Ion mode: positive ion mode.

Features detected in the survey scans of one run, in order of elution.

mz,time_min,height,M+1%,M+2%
131.001,7.31,4.4e3,-,-
730.526,7.31,3.5e3,-,-
429.781,7.31,3.3e3,-,-
671.450,7.32,5.7e3,44,-
303.660,7.32,4.3e3,36,-
247.241,7.32,3.6e3,-,-
189.131,7.32,1.8e4,33,-
393.228,7.32,1.2e4,23,-
507.218,7.32,5.4e3,-,-
360.221,7.32,5.3e3,-,-
527.318,7.32,4.4e3,-,-
163.148,7.32,3.2e3,-,-
319.192,7.33,2.6e4,17,-
423.259,7.33,1.6e4,37,-
366.269,7.33,1.4e4,58,-
456.225,7.33,1.4e4,21,-
393.233,7.33,1.2e4,23,-
551.396,7.33,1.2e4,63,-
265.250,7.33,8.5e3,-,-
548.403,7.33,7.5e3,46,-
281.247,7.33,5.8e3,-,-
461.216,7.33,5.5e3,-,-
443.250,7.33,5.2e3,-,-
523.185,7.33,5.0e3,-,-
576.905,7.33,4.9e3,25,-
190.131,7.33,4.4e3,-,-
175.146,7.33,4.2e3,-,-
524.207,7.33,3.4e3,-,-
575.894,7.33,3.3e3,-,-
206.108,7.33,1.4e4,28,-
411.204,7.33,9.9e3,23,-
539.159,7.33,7.8e3,40,-
207.104,7.33,5.6e3,26,-
450.297,7.33,4.8e3,-,-
538.343,7.33,4.4e3,-,-
384.384,7.33,4.3e3,-,-
161.132,7.33,3.7e3,-,-
218.148,7.33,3.4e3,-,-
399.260,7.34,5.3e3,-,-
427.286,7.35,1.8e4,-,-
